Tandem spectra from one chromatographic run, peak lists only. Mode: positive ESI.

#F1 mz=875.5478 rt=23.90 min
184.1450; 100% / 478.3121; 56% / 86.1231; 33% / 550.3660; 30% / 693.6481; 27% / 124.8710; 23% / 599.6380; 23% / 504.8891; 23% / 552.2991; 22% / 414.2131; 20% / 401.0121; 20% / 551.1220; 19% / 671.3521; 18% / 201.1670; 17%

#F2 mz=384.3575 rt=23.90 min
356.7661; 100% / 58.9750; 46% / 56.9081; 43% / 328.0521; 32% / 81.0800; 29% / 202.0620; 26% / 338.2761; 23% / 184.1511; 21% / 71.0350; 19% / 85.0751; 19% / 135.0331; 14% / 95.0570; 14% / 82.9820; 13% / 117.0950; 13%

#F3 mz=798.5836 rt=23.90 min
184.0840; 100% / 615.4730; 26% / 739.6230; 23% / 377.3400; 12% / 86.0740; 10% / 184.9360; 7% / 146.9240; 7% / 615.8521; 6% / 467.3100; 6% / 104.0780; 5% / 342.3430; 5% / 355.3021; 3% / 186.0750; 3% / 674.5220; 3%

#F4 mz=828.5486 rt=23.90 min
647.5650; 100% / 771.5551; 36% / 646.5630; 21% / 146.9601; 21% / 184.0670; 19% / 86.1131; 15% / 625.5690; 14% / 645.5270; 8% / 570.5900; 8% / 770.5760; 3% / 624.6080; 3% / 87.1220; 2%

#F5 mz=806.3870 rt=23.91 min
183.8350; 100% / 496.4000; 10% / 183.0450; 7% / 478.3741; 5% / 550.3840; 5% / 623.5330; 5% / 99.9690; 4% / 99.0010; 2%

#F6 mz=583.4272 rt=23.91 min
527.4440; 100% / 471.3210; 35% / 415.3000; 3%

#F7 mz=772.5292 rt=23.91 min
184.0961; 100% / 185.0880; 30% / 186.0811; 10% / 385.3160; 9% / 86.0721; 5% / 388.2791; 3%

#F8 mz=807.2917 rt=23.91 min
184.0360; 100% / 87.9990; 31% / 497.4020; 4% / 496.4310; 4% / 624.5780; 3% / 551.3550; 3% / 89.0301; 3% / 185.9600; 2% / 105.0620; 2% / 479.3930; 2% / 478.3870; 2%

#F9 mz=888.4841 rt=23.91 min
267.3140; 100% / 310.2650; 29% / 478.3930; 17% / 490.1590; 14% / 86.1131; 14% / 95.0570; 10% / 268.0360; 9% / 104.0400; 8% / 550.3021; 8% / 81.1090; 7% / 546.2051; 6% / 184.0790; 6% / 487.2570; 6% / 628.5851; 5%

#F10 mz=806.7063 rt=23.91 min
183.8770; 100% / 497.3620; 4% / 496.4030; 4% / 551.4010; 3% / 624.5751; 3% / 185.9100; 3% / 479.3510; 3% / 478.3720; 2%

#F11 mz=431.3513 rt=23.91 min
167.0551; 100% / 165.0380; 96% / 166.0811; 71% / 207.0670; 24% / 57.0710; 22% / 71.0340; 19% / 413.3950; 18% / 151.0990; 17% / 163.0770; 17% / 164.0830; 15% / 193.0561; 14% / 220.1130; 13% / 95.0210; 13% / 192.1000; 13%

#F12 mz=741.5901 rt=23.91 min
184.0291; 100% / 600.5490; 60% / 569.5671; 30% / 185.0210; 9% / 109.1260; 4% / 95.0100; 4% / 86.0070; 4% / 81.0551; 3% / 599.4951; 3% / 67.0151; 2% / 558.3890; 2%

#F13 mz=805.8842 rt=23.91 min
496.4460; 100% / 478.3580; 60% / 104.9180; 56% / 550.3800; 54% / 623.5421; 45% / 95.0250; 14% / 185.8040; 13% / 96.9060; 13% / 568.4141; 12% / 99.1310; 10% / 313.3351; 8% / 73.0330; 7% / 71.9740; 6% / 419.1860; 4%

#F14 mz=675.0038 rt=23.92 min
550.9661; 100% / 466.7130; 85% / 424.8120; 82% / 184.0710; 56% / 508.9211; 46% / 523.8801; 38% / 439.8080; 37% / 425.2310; 37% / 508.6110; 36% / 397.6711; 24% / 481.8400; 18% / 398.8460; 17% / 354.9060; 17% / 524.4100; 13%

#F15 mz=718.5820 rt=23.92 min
183.9991; 100% / 538.5660; 35% / 556.6191; 11% / 300.2940; 7% / 264.3000; 5% / 520.5600; 5% / 185.0341; 4% / 318.3240; 3% / 258.1760; 2%

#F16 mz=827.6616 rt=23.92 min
184.1110; 100% / 644.4390; 38% / 644.7690; 24% / 768.5360; 22% / 86.1090; 8% / 185.0380; 5% / 125.0321; 3% / 469.3440; 2% / 604.5051; 2% / 133.1630; 2%

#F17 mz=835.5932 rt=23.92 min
184.0910; 100% / 185.0390; 36% / 186.0611; 23% / 124.9810; 3% / 187.0681; 3%

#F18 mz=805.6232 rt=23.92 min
184.0390; 100% / 622.5090; 37% / 746.5230; 14% / 146.9771; 12% / 600.5630; 8% / 621.5570; 4% / 124.9720; 2%

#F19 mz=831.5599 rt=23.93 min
648.5490; 100% / 184.1080; 45% / 772.5650; 33% / 146.9321; 28% / 86.0840; 17% / 647.5360; 15% / 626.5730; 13% / 571.5710; 12% / 185.1460; 7% / 646.5601; 6% / 625.5750; 4% / 771.5770; 4% / 87.0730; 3%

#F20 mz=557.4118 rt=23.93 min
445.3190; 100% / 501.3730; 56% / 557.4190; 20% / 539.5281; 15% / 389.2780; 9% / 301.2621; 3% / 59.9540; 3% / 282.3141; 2% / 521.5150; 2% / 300.2791; 2%

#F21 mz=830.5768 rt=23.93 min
647.5730; 100% / 771.5900; 36% / 146.8891; 23% / 184.0851; 21% / 625.6210; 15% / 646.5110; 14% / 86.0480; 14% / 570.5820; 8% / 645.5580; 5% / 770.5760; 3%

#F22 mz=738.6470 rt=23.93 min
184.0780; 100% / 679.4550; 14% / 597.5150; 12% / 555.4871; 10% / 86.1021; 6% / 314.2791; 4% / 313.1240; 3% / 104.0511; 2% / 133.1051; 2% / 146.8830; 2%

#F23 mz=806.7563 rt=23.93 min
183.8160; 100% / 496.4041; 7% / 182.9190; 4% / 478.4030; 4% / 550.4191; 4% / 623.5770; 4%

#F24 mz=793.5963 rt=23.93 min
184.0670; 100% / 610.4941; 28% / 185.0610; 18% / 734.5330; 12% / 147.0531; 11% / 86.1180; 9% / 588.5840; 7% / 609.5040; 3% / 186.1500; 3%

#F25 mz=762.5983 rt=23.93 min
184.0571; 100% / 573.6490; 39% / 762.5941; 16% / 571.5370; 11% / 185.1140; 9% / 572.5980; 8% / 86.0120; 8% / 185.9500; 7% / 621.5081; 7% / 703.3110; 6% / 80.9980; 4% / 125.1140; 4% / 146.9600; 3% / 579.4610; 3%

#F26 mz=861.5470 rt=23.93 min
184.0910; 100% / 185.0730; 33% / 186.0850; 19% / 601.5261; 17% / 86.0390; 7% / 341.3121; 5% / 125.0411; 2%

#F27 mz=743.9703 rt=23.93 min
184.1151; 100% / 571.6251; 92% / 511.8090; 19% / 621.0120; 17% / 538.9611; 15% / 240.2390; 10% / 489.9250; 9% / 412.7510; 9% / 454.8030; 8% / 83.0780; 8% / 570.7180; 7% / 71.0520; 7% / 68.9510; 7% / 384.8760; 7%

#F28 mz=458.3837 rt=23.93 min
127.0510; 100% / 458.3780; 100% / 308.2491; 70% / 181.0390; 54% / 203.0200; 34% / 402.1910; 33% / 88.0660; 23% / 109.0180; 22% / 199.0971; 19% / 71.0181; 16% / 139.1460; 11% / 346.1780; 10% / 81.0910; 10% / 209.1841; 8%

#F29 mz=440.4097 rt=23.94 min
440.4080; 100% / 340.3860; 56% / 283.2870; 12% / 328.0951; 12% / 384.0970; 10% / 56.9961; 10% / 85.0960; 7% / 300.3111; 7% / 229.2431; 5% / 89.0521; 5% / 71.0880; 5% / 212.2280; 5% / 370.7550; 5% / 102.0530; 4%

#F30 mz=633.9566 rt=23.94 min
510.9120; 100% / 552.9681; 97% / 468.8871; 85% / 426.8200; 83% / 384.8860; 75% / 441.8170; 62% / 525.8620; 40% / 483.8090; 28% / 399.7451; 28% / 398.6870; 28% / 356.9020; 27% / 617.1980; 24% / 440.6970; 22% / 482.9620; 19%

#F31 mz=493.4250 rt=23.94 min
437.3900; 100% / 95.0591; 72% / 97.0890; 39% / 155.1310; 38% / 81.0550; 37% / 83.0650; 35% / 71.0120; 34% / 364.0981; 28% / 85.1020; 26% / 57.0030; 25% / 68.9891; 25% / 121.1111; 25% / 111.1470; 20% / 381.1860; 20%

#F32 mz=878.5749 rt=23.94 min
697.6481; 100% / 821.5911; 22% / 146.9760; 15% / 86.0650; 12% / 675.6910; 6% / 489.2960; 3% / 184.0291; 3% / 389.2950; 3% / 697.2371; 3%

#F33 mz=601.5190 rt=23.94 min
81.0790; 100% / 95.1300; 85% / 93.1161; 83% / 341.4120; 56% / 69.0050; 55% / 82.9690; 51% / 342.3370; 49% / 163.1280; 43% / 85.0741; 40% / 121.0780; 39% / 109.1460; 32% / 79.1040; 31% / 66.9521; 30% / 123.0740; 29%

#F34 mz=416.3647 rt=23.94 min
151.0701; 100% / 191.1420; 44% / 119.0671; 41% / 150.1670; 32% / 120.0601; 24% / 152.0291; 19% / 164.0270; 7% / 177.0600; 5% / 373.3630; 5% / 205.1320; 4% / 178.0551; 3% / 71.0440; 3% / 345.9560; 2% / 135.0311; 2%

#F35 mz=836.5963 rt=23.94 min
184.0710; 100% / 185.0500; 39% / 186.0401; 32% / 187.0480; 8% / 86.0620; 7% / 125.0311; 3% / 87.1070; 2%

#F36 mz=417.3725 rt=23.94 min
151.0220; 100% / 152.0181; 54% / 69.0091; 9% / 83.1041; 8% / 111.0161; 8% / 71.0390; 7% / 56.9950; 6% / 85.0600; 4% / 98.1271; 3% / 112.0130; 3% / 84.0040; 3% / 70.0260; 2%

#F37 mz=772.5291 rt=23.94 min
184.0640; 100% / 314.2971; 43% / 386.2900; 31% / 185.1100; 29% / 186.1060; 25% / 385.1811; 21% / 388.1971; 9% / 146.9780; 8% / 756.3851; 8% / 389.3311; 8% / 269.3260; 4% / 221.1150; 4% / 225.0330; 4% / 490.0600; 4%

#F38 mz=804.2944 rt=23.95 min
621.5360; 100% / 745.5640; 38% / 86.0431; 33% / 146.9821; 31% / 599.5640; 21% / 184.0390; 21% / 68.9550; 5% / 95.0120; 3% / 71.0710; 2% / 130.1270; 2%

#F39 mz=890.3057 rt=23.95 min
268.1681; 100% / 590.0050; 65% / 633.8441; 40% / 294.0891; 35% / 550.3771; 35% / 872.3460; 30% / 622.5870; 29% / 634.3330; 25% / 184.1901; 19% / 85.9941; 18% / 590.4010; 18% / 83.0200; 17% / 269.3080; 15% / 331.0751; 15%

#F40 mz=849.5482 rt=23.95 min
589.5400; 100% / 184.0070; 27% / 666.5470; 12% / 95.0240; 11% / 81.0960; 8% / 572.4861; 7% / 337.3030; 5% / 109.1450; 5% / 327.3981; 5% / 85.0140; 4% / 123.0600; 4% / 263.3021; 4% / 571.6600; 4% / 71.0480; 4%

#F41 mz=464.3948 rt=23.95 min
361.0330; 100% / 431.1050; 32% / 199.0820; 30% / 343.0520; 22% / 360.0630; 20% / 359.0620; 16% / 435.3260; 15% / 72.9661; 14% / 148.9530; 13% / 447.1941; 10% / 91.0800; 9% / 166.9850; 9% / 73.9540; 8% / 171.0410; 8%

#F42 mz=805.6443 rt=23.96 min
184.0201; 100% / 622.5530; 68% / 746.5181; 27% / 146.9821; 22% / 805.6510; 19% / 86.0950; 15% / 600.5560; 14% / 621.5050; 10% / 124.9910; 3% / 745.5530; 2% / 185.1430; 2%

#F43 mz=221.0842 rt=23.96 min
148.9780; 100% / 91.0701; 20% / 72.9940; 19% / 93.0751; 12% / 75.0340; 9% / 209.0000; 8% / 121.0510; 6% / 106.9851; 6% / 56.9761; 5% / 95.0310; 4% / 205.0970; 4% / 109.0670; 4% / 195.0590; 4% / 177.1471; 3%

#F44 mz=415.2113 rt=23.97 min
151.0011; 100% / 119.0680; 54% / 191.1120; 40% / 120.0490; 31% / 149.9830; 30% / 152.0341; 20% / 164.0941; 7% / 177.1740; 7% / 205.0850; 5% / 373.3460; 4% / 346.0081; 4% / 178.0790; 3% / 192.0880; 3% / 91.0670; 3%

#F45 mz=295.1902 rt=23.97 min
225.0461; 100% / 72.9701; 21% / 91.0411; 20% / 227.0140; 16% / 57.0031; 7% / 221.1170; 3% / 277.1890; 2% / 229.0090; 2%

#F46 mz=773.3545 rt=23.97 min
314.2950; 100% / 184.0900; 65% / 756.4321; 24% / 185.1060; 21% / 186.0930; 17% / 385.3151; 11% / 386.2151; 11% / 649.4870; 7% / 225.0051; 5% / 147.0050; 4% / 220.9881; 4% / 86.0731; 4% / 295.0171; 4% / 590.5970; 3%

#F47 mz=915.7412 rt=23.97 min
469.4301; 100% / 647.5460; 24% / 830.5900; 16% / 771.4971; 12% / 451.4000; 6% / 202.9690; 5% / 468.9440; 4% / 646.4310; 3% / 104.0820; 3% / 505.4320; 3% / 772.2670; 2% / 146.8770; 2% / 551.7120; 2% / 357.8650; 2%

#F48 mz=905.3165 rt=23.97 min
628.4720; 100% / 310.2380; 84% / 307.0170; 59% / 306.0800; 50% / 305.7090; 44% / 86.0830; 43% / 102.1081; 40% / 627.7900; 39% / 95.0581; 38% / 478.2630; 33% / 284.0181; 28% / 286.9630; 27% / 224.2191; 25% / 636.6000; 24%

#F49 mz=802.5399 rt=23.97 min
184.0961; 100% / 619.5340; 49% / 743.5080; 19% / 86.0680; 11% / 146.9300; 7% / 597.5231; 5% / 125.0411; 2% / 313.2900; 2%

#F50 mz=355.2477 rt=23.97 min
285.0291; 100% / 91.0230; 65% / 72.9911; 63% / 249.2170; 19% / 56.9781; 18% / 269.0660; 11% / 268.7530; 9% / 267.1340; 9% / 277.0140; 8% / 95.0390; 8% / 151.0970; 7% / 303.0530; 6% / 122.9990; 5% / 71.0300; 5%

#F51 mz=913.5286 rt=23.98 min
645.6050; 100% / 828.6160; 85% / 769.4810; 64% / 146.9321; 14% / 86.0430; 8% / 623.7051; 7% / 95.0351; 6% / 646.1931; 5% / 547.1050; 4% / 184.1630; 4% / 513.2770; 4% / 770.3071; 4% / 672.9321; 3% / 855.6680; 3%

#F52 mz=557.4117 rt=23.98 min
446.2680; 100% / 502.2890; 62% / 397.2360; 55% / 369.3151; 47% / 445.2381; 16% / 390.1461; 13% / 540.4760; 13% / 501.2350; 10% / 127.0421; 8% / 446.7750; 8% / 81.0960; 8% / 84.9280; 8% / 411.4441; 7% / 70.9600; 6%

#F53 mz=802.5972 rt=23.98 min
184.0201; 100% / 620.5320; 60% / 744.5470; 22% / 185.0511; 13% / 86.0980; 13% / 146.9460; 10% / 619.5090; 7% / 598.6191; 6% / 283.9630; 4% / 520.5250; 2%

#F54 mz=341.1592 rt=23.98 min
99.1230; 100% / 72.9420; 65% / 91.0400; 51% / 324.9370; 22% / 54.9501; 11% / 56.9561; 9% / 80.9890; 5% / 269.0370; 4% / 84.9540; 4% / 71.0970; 4% / 82.9940; 3% / 323.2231; 3% / 75.0070; 3% / 285.3460; 2%

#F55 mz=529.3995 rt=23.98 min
184.0560; 100% / 104.0891; 75% / 511.4260; 20% / 86.0760; 5% / 494.3250; 4% / 102.1270; 3% / 258.0960; 3% / 346.3340; 3%

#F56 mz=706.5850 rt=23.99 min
184.0130; 100% / 185.0530; 36% / 186.1010; 29% / 187.0810; 4% / 86.0920; 4%

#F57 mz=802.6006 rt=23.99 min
184.0580; 100% / 619.5500; 69% / 743.5211; 24% / 802.6011; 19% / 146.9211; 12% / 184.9801; 3% / 597.5500; 3%

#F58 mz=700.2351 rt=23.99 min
355.0690; 100% / 298.9910; 42% / 239.0120; 42% / 224.9890; 38% / 371.1270; 36% / 221.0601; 31% / 184.0670; 30% / 359.0570; 29% / 223.1090; 28% / 227.0111; 25% / 149.0190; 22% / 73.0061; 19% / 295.0210; 18% / 369.2050; 17%

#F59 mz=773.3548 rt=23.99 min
184.0780; 100% / 315.3240; 30% / 314.2751; 16% / 715.5490; 16% / 86.0590; 11% / 591.4650; 9% / 757.3790; 6% / 185.1170; 6% / 239.0240; 5% / 220.8981; 4% / 147.0450; 4% / 186.1230; 4% / 509.0220; 3% / 466.7491; 3%

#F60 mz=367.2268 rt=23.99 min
197.0490; 100% / 311.1420; 20% / 349.2820; 12% / 58.9151; 9% / 56.9010; 8% / 255.1370; 7% / 243.9100; 7% / 95.0250; 6% / 85.1141; 5% / 97.0351; 5% / 71.0140; 5% / 123.0550; 5% / 80.9400; 4% / 282.9691; 3%

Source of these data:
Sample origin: Homo sapiens
MS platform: Orbitrap Eclipse
Preparation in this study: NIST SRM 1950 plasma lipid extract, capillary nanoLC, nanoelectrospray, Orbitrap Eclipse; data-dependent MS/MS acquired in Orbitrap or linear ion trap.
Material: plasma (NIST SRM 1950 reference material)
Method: MS/MS in quadrupole linear ion trap
Title: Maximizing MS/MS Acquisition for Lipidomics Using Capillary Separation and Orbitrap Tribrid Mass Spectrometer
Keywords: lipidomics, nanoLC, tribrid instrument
